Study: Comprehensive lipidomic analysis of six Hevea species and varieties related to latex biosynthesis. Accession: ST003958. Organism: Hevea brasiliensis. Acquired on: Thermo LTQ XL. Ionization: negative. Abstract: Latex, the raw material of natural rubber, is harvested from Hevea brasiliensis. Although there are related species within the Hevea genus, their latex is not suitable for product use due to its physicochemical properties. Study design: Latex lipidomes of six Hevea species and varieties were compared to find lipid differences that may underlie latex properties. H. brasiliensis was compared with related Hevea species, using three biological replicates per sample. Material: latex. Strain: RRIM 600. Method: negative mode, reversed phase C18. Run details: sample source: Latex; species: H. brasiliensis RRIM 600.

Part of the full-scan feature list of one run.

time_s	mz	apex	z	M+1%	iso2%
1676	1344.9	2.2e3	-	-	-
1680	1518.1	1.1e4	1	84	-
1680	1508.1	4.7e3	1	123	-
1680	481.0	2.4e3	-	-	-
1689	1294.9	3.0e3	-	-	-
1693	261.9	2.6e3	-	-	-
1697	1520.1	8.7e3	1	82	-
1697	1511.1	4.6e3	-	-	-
1701	425.1	4.7e3	-	-	-
1705	1262.7	2.0e3	-	-	-
1709	1122.3	2.6e3	-	-	-
1713	852.2	3.5e3	-	-	-
1713	944.2	3.2e3	-	-	-
1718	1044.9	2.1e3	-	-	-
1722	1394.9	3.2e3	-	-	-
1726	882.2	1.1e4	-	-	-
1726	1003.3	3.4e3	-	-	-
1734	806.2	1.0e4	-	-	-
1734	941.2	1.8e3	-	-	-
1738	715.2	5.0e3	-	-	-
1747	925.2	6.5e3	-	-	-
1751	1001.3	8.6e3	-	-	-
1751	481.0	2.4e3	-	-	-
1755	593.2	1.5e4	-	-	-
1755	249.1	1.5e4	-	-	-
1755	791.2	3.9e3	-	-	-
1755	1146.0	2.5e3	-	-	-
1759	1444.9	2.0e3	-	-	-
1763	1294.9	2.4e3	-	-	-
1767	1262.7	1.9e3	-	-	-
1771	577.2	2.2e3	-	-	-
1780	1003.3	2.5e3	-	-	-
1780	1146.0	2.4e3	-	-	-
1784	714.2	1.7e4	-	-	-
1784	261.9	4.8e3	-	-	-
1788	486.3	4.3e3	-	-	-
1788	263.9	4.1e3	-	-	-
1792	517.1	4.5e3	-	-	-
1792	531.0	3.4e3	-	-	-
1796	713.2	3.4e4	-	-	-
